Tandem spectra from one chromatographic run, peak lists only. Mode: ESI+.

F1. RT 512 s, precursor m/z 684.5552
684.5608:100 667.5349:25 366.1436:11 337.1021:10 681.5554:10 668.5411:10 385.3640:8 338.1191:8 395.2411:8 365.1374:7 670.4792:7 681.5931:7 177.1149:6 221.1374:6 368.2557:6 179.1215:6 682.5095:6 213.1418:6

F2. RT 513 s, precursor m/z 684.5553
684.5617:100 667.5336:29 338.1065:10 668.5358:9 365.1393:9 133.0847:6 385.3757:6 366.1390:5 669.5564:5 177.1103:5 339.1034:4 401.2094:4 681.5669:4 367.1382:4 407.3664:4 175.0957:4 413.3497:4 101.0590:4

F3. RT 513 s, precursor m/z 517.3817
517.3863:100 177.0905:15 261.1415:13 152.0770:9 515.3703:8 233.1180:8 109.0672:8 123.0835:7 161.0784:7 164.1130:7 261.1064:7 377.2018:7 405.1049:7 105.0315:6 380.3259:6 125.0944:6 222.1573:6 482.3896:6

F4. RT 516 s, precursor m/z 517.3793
517.3854:100 515.3198:13 514.4148:11 195.0982:11 261.1455:8 479.4020:8 515.3493:8 463.3506:7 166.0902:7 169.0912:7 223.1642:7 241.1327:7 355.0728:7 259.2080:6 346.1607:6 177.0892:6 323.1740:6 377.1963:6

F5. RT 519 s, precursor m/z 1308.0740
451.3506:100 879.7159:96 880.7214:65 452.3556:34 469.3627:30 881.7210:22 470.3660:12 882.7281:6 879.9117:5

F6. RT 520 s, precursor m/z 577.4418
337.1039:100 365.1338:89 261.1088:51 577.4434:49 568.9273:37 569.9292:23 173.1516:23 338.1072:21 569.4273:20 233.1737:17 366.1429:14 571.9140:14 265.1369:13 227.2025:13 536.5810:12 357.3309:10 442.3827:10 269.7180:10

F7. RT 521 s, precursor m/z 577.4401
577.4460:100 568.9333:48 337.1039:37 569.4344:25 365.1323:20 261.1076:18 338.1010:18 185.1288:14 366.1379:14 173.1560:13 117.0894:12 269.7180:12 575.4185:9 262.1125:9 558.4318:8 559.4399:8 571.9079:7 575.3737:7

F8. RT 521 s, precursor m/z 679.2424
365.1345:100 337.1030:77 366.1386:35 677.4619:25 338.1068:18 340.3568:12 283.2625:10 367.1451:7 269.7215:6 339.1116:5 341.3617:5 149.0631:5 676.6187:5 365.1912:4

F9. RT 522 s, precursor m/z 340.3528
340.3555:100 163.0740:19 338.1081:15 105.0315:11 337.0969:2 258.8619:2 217.0489:2 289.3128:2 218.0841:2 245.1499:2 326.3370:1 162.9660:1 164.0745:1 301.1367:1

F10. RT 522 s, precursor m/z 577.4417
577.4472:100 568.9307:76 569.4352:59 365.1381:32 337.1024:30 569.9371:20 267.1533:17 571.4045:16 575.4304:16 117.0913:13 571.9217:13 115.1114:12 338.1068:12 366.1346:12 243.1680:11 572.9123:11 173.1545:10 299.2430:10

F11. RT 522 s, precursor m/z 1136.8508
1136.8597:100 309.2799:13 366.9901:10 613.4428:10 173.1490:9 461.3148:9 480.3734:9 321.8737:8 401.2239:8 175.0709:8 263.1628:8 476.3728:7 901.3800:7 331.0336:7 357.1994:7 445.1218:7 611.3442:7 205.0778:7

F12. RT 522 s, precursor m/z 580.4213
577.9508:100 580.4236:78 577.4471:69 569.4382:50 568.9324:50 578.4500:50 173.1515:43 571.4076:24 265.1351:16 536.5712:16 571.9091:15 569.9352:15 115.1093:13 267.1557:13 270.2177:13 269.7213:12 272.1954:12 117.0873:11

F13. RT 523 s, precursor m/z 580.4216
577.4462:100 580.4243:86 577.9482:85 578.4469:55 569.4344:52 173.1516:43 568.9340:33 267.1546:31 571.4157:25 569.9348:23 570.4457:19 571.9062:19 272.6976:16 289.2313:15 301.2154:14 117.0903:13 272.2014:13 116.1155:13

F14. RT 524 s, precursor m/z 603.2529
365.1344:100 366.1381:30 261.1075:30 601.4474:17 367.1445:15 255.2287:13 601.4007:11 365.2099:9 595.9239:8 97.0972:8 133.1035:8 159.1186:8 166.1284:8 265.1450:8 215.1434:8 259.0796:8 331.2363:8 587.5186:8

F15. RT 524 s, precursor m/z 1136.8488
792.5728:100 196.1265:88 369.1908:76 1133.7626:76 918.6642:74 213.1242:71 565.4208:71 129.0947:68 141.0823:68 227.1337:68 478.3403:68 728.4207:68 801.3995:68 115.1085:65 241.1011:65 289.2427:65 337.1529:65 599.4277:65

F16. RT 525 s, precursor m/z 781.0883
781.0944:100 283.2624:40 778.6454:37 173.1534:35 337.1047:35 778.6279:27 779.5536:26 366.1355:22 284.2627:20 365.1277:20 778.5812:19 117.0914:19 175.1324:17 163.0750:17 233.1821:17 357.1981:17 291.2106:16 779.5765:16

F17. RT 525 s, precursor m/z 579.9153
577.4482:100 579.9230:80 577.9466:62 568.9308:53 115.1090:26 337.1055:23 569.9377:22 173.1535:21 569.4371:21 571.9211:21 571.4046:14 269.7169:14 295.2254:13 265.1365:12 267.1549:12 366.1409:12 277.2146:11 576.9413:11

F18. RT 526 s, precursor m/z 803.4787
365.1349:100 366.1347:27 801.5492:14 801.6508:11 367.1440:11 421.2151:9 121.1041:9 172.0795:9 799.5518:9 424.3751:9 765.5552:9 181.1011:8 299.7323:8 489.3731:8 173.1556:8 487.3421:8 175.1049:8 277.1772:8

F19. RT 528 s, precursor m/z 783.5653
781.0989:100 780.5931:84 781.5904:55 783.5677:51 337.1029:31 365.1334:26 175.1326:16 117.0905:12 261.1098:11 115.0745:10 366.1344:10 485.3318:10 772.0816:10 108.0903:9 157.1310:9 283.2590:9 471.3112:9 257.1502:8

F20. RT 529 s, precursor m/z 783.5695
781.0928:100 780.5918:92 783.5712:62 781.5884:53 337.1025:33 365.1325:22 471.3077:16 366.1359:14 472.3101:13 173.1527:12 768.5876:11 769.6027:11 570.5237:10 260.2369:10 772.0846:9 174.1519:9 292.2099:8 780.2124:8

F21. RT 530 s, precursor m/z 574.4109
337.1014:100 574.4142:62 365.1344:40 317.1703:34 261.1061:17 338.1122:17 537.4050:16 560.4689:14 195.0975:12 262.1063:12 327.3105:10 107.0859:10 195.1423:10 284.2755:10 210.1132:9 305.2403:9 118.0946:9 155.1111:9

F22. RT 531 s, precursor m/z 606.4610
365.1356:100 366.1389:62 606.4658:51 267.1540:43 261.1059:31 597.9578:26 603.4517:19 598.4589:19 262.1090:13 321.1620:13 233.1739:11 255.2287:10 348.2162:10 495.2946:10 604.4200:10 279.2204:10 295.1280:10 251.1348:9

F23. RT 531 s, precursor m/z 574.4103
337.1038:100 574.4171:91 317.1680:79 261.1078:58 365.1343:43 366.1423:23 227.1958:23 367.1465:14 339.1045:14 338.1035:14 149.1384:12 149.0995:12 91.0546:11 207.0958:11 253.2091:11 136.1160:11 233.0721:10 262.1172:10

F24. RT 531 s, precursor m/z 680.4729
365.1346:100 337.1035:70 366.1378:27 338.1064:24 663.4528:20 439.2018:13 383.1397:11 664.4584:10 283.2641:7 677.6088:6 495.2635:5 298.7423:5 677.4594:5 327.0777:4 677.5104:4 607.3900:4 149.0916:4

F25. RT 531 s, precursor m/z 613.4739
423.3606:100 424.3641:26 277.2155:16 425.3691:14 185.1127:11 155.1082:11 295.2253:10 173.1186:10 217.1604:9 109.0988:7 611.9322:7 189.1159:7 95.0841:7 265.2538:6 611.4327:6 267.2047:6 205.1989:5 221.1425:5

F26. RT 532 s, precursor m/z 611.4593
423.3596:100 424.3629:43 295.2244:12 214.1547:9 173.1547:9 267.1529:8 277.2155:8 425.3690:7 609.4449:6 185.1117:5 293.1729:5 577.4887:5 107.0856:5 608.9396:4 559.4788:4 243.1795:4

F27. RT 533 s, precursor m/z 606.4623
606.4666:100 365.1339:29 597.9515:20 598.4565:17 598.9539:17 366.1352:12 267.1581:10 115.1102:9 600.4340:8 261.1082:7 117.0888:7 269.7195:5 173.1515:5 291.2186:5 423.3580:4 599.4509:4 263.1173:4 600.9312:4

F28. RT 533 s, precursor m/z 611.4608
423.3571:100 173.1512:35 185.1355:28 424.3611:25 214.1542:24 267.1544:24 609.4467:22 295.2253:21 243.1769:18 277.2167:16 231.1930:16 608.9395:14 272.1955:13 301.2095:11 107.0812:11 135.1165:11 278.2221:10 429.2814:10

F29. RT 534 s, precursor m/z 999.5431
337.1032:100 338.1047:33 685.4332:22 339.1038:10 686.4393:6 439.2083:4

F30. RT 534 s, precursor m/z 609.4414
606.4696:100 606.9692:94 609.4484:82 607.4746:36 598.4554:34 597.9532:31 173.1523:20 115.1105:19 600.4342:16 598.9614:15 577.4789:14 295.2250:14 117.0900:12 231.1955:11 233.1748:10 267.1548:9 600.9348:9 365.1357:9

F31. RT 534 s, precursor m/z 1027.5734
365.1364:100 366.1373:24 685.4320:10 367.1454:6 686.4397:5

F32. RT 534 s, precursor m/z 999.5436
337.1046:100 338.1074:23 685.4358:15 686.4421:7 999.5463:5 663.4670:5

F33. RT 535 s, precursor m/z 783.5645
781.0987:100 780.5932:97 781.5972:42 365.1311:37 173.1510:21 233.1751:14 231.1916:14 772.0922:7 429.2807:7 781.8015:7 115.1103:6 117.0884:6 366.1382:6 283.2614:6 781.5191:6 365.7921:6 775.5567:6 121.0998:5

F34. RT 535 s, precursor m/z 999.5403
337.1052:100 338.1090:17 685.4393:16 686.4428:7

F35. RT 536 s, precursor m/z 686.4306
683.5398:100 199.1292:91 441.2169:89 497.2717:86 137.1040:83 224.1721:83 267.1537:83 206.1391:77 395.3716:74 494.8627:74 109.0998:71 215.1588:71 273.2099:71 341.2776:71 349.2496:71 321.2459:69 384.1443:69 665.4692:69

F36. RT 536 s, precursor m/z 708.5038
365.1359:100 663.4524:28 366.1398:25 439.2009:22 383.1416:18 708.5087:14 664.4570:11 495.2661:9 327.0765:7 440.2069:6 367.1386:5 496.2690:4 384.1415:4

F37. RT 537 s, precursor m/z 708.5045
364.9900:100 663.1877:35 382.9843:33 365.9913:32 439.0245:27 495.0700:20 664.1933:19 326.9445:16 440.0314:10 366.9904:10 383.9876:10 250.9449:9 147.0541:9 607.1453:8 336.9736:6 665.1951:5 277.0699:5 306.9856:5

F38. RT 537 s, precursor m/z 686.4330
665.1968:100 517.1716:90 261.0014:82 666.1909:80 683.2643:70 384.9867:66 383.9964:55 423.2196:55 684.2265:55 309.1581:54 199.0403:46 667.1966:42 497.0618:41 364.9855:39 308.1504:38 360.1054:38 215.0573:37 345.0682:37

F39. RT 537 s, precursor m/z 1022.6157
364.9897:100 495.0657:39 663.1880:28 664.1882:18 496.0682:15 439.0234:13 685.1624:11 365.9921:9 552.1105:7 551.1071:7 686.1644:7 440.0276:5 163.0084:5

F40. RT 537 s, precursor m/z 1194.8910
1192.4188:100 535.1726:71 536.3507:71 533.1428:64 291.0422:62 536.1877:57 364.9964:50 531.1631:48 322.9971:46 107.9211:45 379.0615:45 687.0864:43 759.1443:43 1193.3854:43 275.0536:41 309.0093:41 551.1335:41 117.0407:39

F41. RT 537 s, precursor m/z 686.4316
684.8836:100 664.9262:5 665.9255:4 226.9409:4 440.8476:4

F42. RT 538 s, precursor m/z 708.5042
364.8420:100 662.9175:40 438.8498:23 365.8452:23 382.8287:22 663.9203:18 664.9269:13 326.8153:10 494.8675:9 495.8642:7 366.8419:7 383.8330:6 439.8552:5 606.9006:5 706.9265:5

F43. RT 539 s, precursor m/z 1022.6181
364.9884:100 663.1849:27 495.0662:21 664.1887:15 439.0257:13 365.9916:10 685.1591:10 496.0682:8 551.1071:8 665.1907:5 552.1061:4 163.0073:4

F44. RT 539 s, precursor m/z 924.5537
261.0034:100 685.1622:32 262.0066:24 922.3811:15 267.0478:13 686.1667:12 921.6379:9 258.9886:8 265.0327:7 309.1540:7 687.1661:6 922.3021:4

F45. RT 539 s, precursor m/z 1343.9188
663.1861:100 685.1617:62 607.1449:61 551.1074:55 664.1901:45 495.0645:43 608.1482:39 552.1115:29 680.2061:23 686.1644:18 681.2073:15 496.0712:14 1342.3954:14 665.1937:8 609.1521:7 439.0253:7 553.1133:6 1326.3738:6

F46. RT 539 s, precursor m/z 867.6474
173.0829:100 255.1271:76 115.0665:62 233.0751:38 174.0883:34 865.7669:29 117.0419:28 291.1006:27 372.0885:26 326.1485:26 202.9854:25 289.1177:25 364.9881:23 865.3495:23 239.9010:22 864.3021:22 309.1513:22 175.0617:21

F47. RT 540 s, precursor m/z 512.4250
211.1330:100 193.1210:27 99.0449:21 239.1659:17 510.5516:16 212.1325:16 221.1524:16 194.1237:15 175.1075:14 177.0909:14 213.1855:14 261.1114:13 195.1358:12 119.0855:11 157.1010:11 147.1228:10 165.0744:10 173.1481:10

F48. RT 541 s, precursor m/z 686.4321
686.4400:100 665.4676:37 666.4583:29 384.1368:27 215.1584:17 682.5705:16 683.4785:16 440.2068:15 684.5000:15 385.1606:15 407.3609:15 631.4913:13 328.0780:13 227.1403:12 261.7122:12 309.2838:12 115.0747:11 330.7666:11

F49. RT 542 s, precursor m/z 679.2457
663.4510:100 365.1340:93 383.1394:54 337.1026:49 664.4556:44 439.2036:40 366.1374:31 327.0767:28 495.2636:22 440.2058:14 338.1086:13 283.2588:9 251.0413:9 607.3860:9 496.2734:9 665.4574:9 384.1434:8 307.1069:7

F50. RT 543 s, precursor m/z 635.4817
626.7192:100 173.0813:85 283.1499:75 627.2256:71 632.3265:64 364.9846:63 117.0456:62 336.9725:60 211.0079:58 233.0847:56 633.1699:49 325.0791:46 115.0655:45 633.3319:45 633.2474:44 617.1969:43 618.2118:43 629.7136:42

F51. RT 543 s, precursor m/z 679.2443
364.9875:100 663.1857:62 336.9682:60 382.9861:34 439.0280:32 365.9902:26 664.1866:25 326.9455:17 383.9846:15 337.9714:13 607.1451:12 495.0655:11 283.1487:10 665.1891:6 306.9887:6 676.3398:6 677.3280:6 440.0284:5

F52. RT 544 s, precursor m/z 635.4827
635.4789:100 283.0379:31 173.0134:22 626.4727:21 626.9700:21 633.9598:11 627.4745:11 632.9088:10 115.0165:10 632.0740:7 116.9916:7 289.0089:7 174.0139:6 368.9568:6 428.9242:6 633.0794:6 284.0399:6 633.9269:6

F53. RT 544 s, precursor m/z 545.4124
336.8334:100 364.8558:32 266.9375:32 260.9336:29 280.0435:23 179.0075:22 262.9072:22 530.9723:21 342.7671:20 182.9536:19 232.9371:19 258.9522:19 337.8389:19 313.0633:18 404.9761:18 172.9938:17 227.0241:17 465.0297:17

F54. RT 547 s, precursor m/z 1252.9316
1252.9441:100 1216.1282:19 656.9098:16 588.9747:14 189.0079:13 664.0961:13 90.8736:13 210.9775:13 394.8021:13 116.9955:12 148.9800:12 196.9752:12 347.0147:12 362.8891:12 644.9489:12 685.8635:12 687.8896:12 132.9785:11

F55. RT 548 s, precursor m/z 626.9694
626.9736:100 173.0153:68 231.0093:61 624.2906:51 411.0304:45 407.0420:43 271.9762:38 624.6329:34 624.9540:30 115.0188:28 232.9883:23 174.9990:19 278.9822:18 618.9627:18 617.4647:16 116.9978:16 510.4794:16 619.6296:16

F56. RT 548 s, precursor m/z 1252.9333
1252.9445:100 173.0173:25 309.0303:15 306.9554:13 248.9481:13 242.0109:12 211.9631:11 1250.0026:11 191.0160:11 409.0134:11 416.9128:11 646.9142:11 672.9368:11 725.3475:11 970.9189:11 98.9988:10 115.0179:10 118.9846:10

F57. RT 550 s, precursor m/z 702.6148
364.8419:100 309.0277:66 104.9487:18 162.9445:14 342.8757:14 700.9339:14 310.0320:11 271.9739:8 173.0135:8 283.0286:7 416.8815:7 700.0359:7 289.0121:6 698.9522:6 242.9760:6 249.0073:5 341.3183:5 361.3156:5

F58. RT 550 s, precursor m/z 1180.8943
309.0294:100 310.0296:24 364.8430:8 311.0362:6 1178.9442:6 240.9636:5 278.7242:5 292.0518:5 365.8506:4 1177.9343:4 310.9214:4 520.9807:4

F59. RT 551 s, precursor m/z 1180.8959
309.0300:100 310.0320:17 311.0354:13 138.9614:6 335.0287:5 364.8472:5 1178.8217:5 1177.8605:4

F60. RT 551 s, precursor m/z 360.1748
162.9440:100 104.9482:23 163.9460:11

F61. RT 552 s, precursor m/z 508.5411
284.0655:100 256.0540:53 142.9676:42 313.0762:42 98.9035:41 130.0201:41 257.0508:41 465.0140:41 504.9876:41 97.9886:37 200.0379:37 348.8896:37 96.9859:34 160.9639:34 178.9602:34 180.9745:34 266.9465:34 399.6611:34

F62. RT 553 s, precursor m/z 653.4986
336.8323:100 337.8367:24 650.9780:10 370.9384:8 618.9944:8 360.9410:7 378.9442:7 231.0065:7 309.0296:7 289.0027:6 308.0243:6 115.0204:5 240.8798:5 307.0141:5 390.2652:5 646.2399:4 203.9867:4 242.9818:4

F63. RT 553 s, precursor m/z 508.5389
256.0548:100 260.9152:60 364.8383:53 284.0652:52 504.9790:44 96.9878:42 498.8119:42 138.9986:40 232.8784:40 172.9904:39 493.9591:39 152.9719:37 192.9676:37 505.9778:37 158.0323:35 337.8347:35 382.0871:35 200.0293:34

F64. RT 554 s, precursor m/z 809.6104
283.0339:100 808.0347:36 284.0374:21 173.0109:18 806.9216:15 231.0105:14 156.9899:10 232.9910:10 115.0168:9 364.8444:8 806.9751:7 521.0360:7 336.8272:7 220.9635:6 807.4518:6 116.9962:6 108.0036:6 207.9857:5

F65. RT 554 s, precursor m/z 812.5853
809.4646:100 808.9614:92 283.0349:51 809.9675:47 809.0340:34 284.0379:27 808.0362:26 810.9816:23 810.4607:19 810.0354:19 364.8384:19 173.0114:17 365.8488:17 231.0082:15 811.0472:14 116.9957:13 260.0303:13 810.9313:13

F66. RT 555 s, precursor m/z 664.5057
173.0147:100 364.8403:96 655.9667:87 662.9664:73 660.9868:66 655.4690:52 395.0544:51 116.9956:47 115.0197:43 662.0186:43 662.3113:39 660.9308:36 174.0125:34 661.3241:34 656.4653:33 658.4446:32 550.8729:27 324.9379:26

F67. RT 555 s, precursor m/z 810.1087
283.0354:100 808.0365:80 364.8413:25 284.0381:22 173.0143:13 444.9541:12 806.9475:12 805.9728:11 808.4598:11 115.0187:10 807.0488:10 132.9794:10 116.9954:9 260.0336:9 232.9868:9 365.8442:9 806.9027:8 260.8989:8

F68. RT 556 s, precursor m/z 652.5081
336.8333:100 337.8338:22 411.0328:11 378.9413:8 360.9434:7 158.9901:6 260.9285:5 283.0367:5 296.9299:5 302.9803:5 260.8971:4 306.8869:4 184.9612:4

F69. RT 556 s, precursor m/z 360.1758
162.9429:100 104.9485:31 163.9471:11

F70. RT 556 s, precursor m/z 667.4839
664.4751:100 663.9737:72 664.9756:54 173.0152:17 655.4706:14 115.0189:13 665.4718:13 656.9566:13 655.9584:11 116.9960:8 665.9709:8 663.0106:8 206.9695:7 309.0258:7 658.4474:7 324.9370:7 352.7886:7 233.8959:6

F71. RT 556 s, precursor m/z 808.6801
283.0338:100 284.0383:26 232.9915:19 174.9913:16 804.9073:15 231.0152:15 800.9503:14 805.0627:14 806.9037:12 336.8345:11 802.9317:11 805.9532:11 285.0322:11 800.4507:11 364.8394:10 800.9682:10 213.9828:10 337.8328:9

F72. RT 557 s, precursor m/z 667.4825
664.4766:100 663.9769:94 664.9773:60 364.8423:17 655.9722:17 655.4708:16 665.4761:11 173.0131:11 115.0180:10 665.9203:7 664.0706:7 269.9998:7 116.9948:6 260.8952:6 290.9846:6 346.9801:5 404.9938:5 658.4436:5

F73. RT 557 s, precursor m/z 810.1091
283.0338:100 808.0357:53 173.0140:26 364.8418:19 806.8927:16 115.0188:15 284.0348:15 336.8333:13 807.9719:11 116.9950:11 805.8896:8 806.9965:7 231.0069:7 174.9900:6 232.9863:6 807.0553:6 806.9393:6 800.9458:6

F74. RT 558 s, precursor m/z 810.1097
283.0351:100 808.0372:45 284.0361:26 115.0179:17 364.8393:15 116.9956:14 173.0142:14 336.8347:9 232.9873:9 806.9555:9 807.9536:9 231.0148:8 132.9797:7 807.0704:7 285.0291:6 806.9056:6 290.9760:6 370.9325:6

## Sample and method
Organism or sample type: Homo sapiens
MS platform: maXis
Material: skin swab
Title: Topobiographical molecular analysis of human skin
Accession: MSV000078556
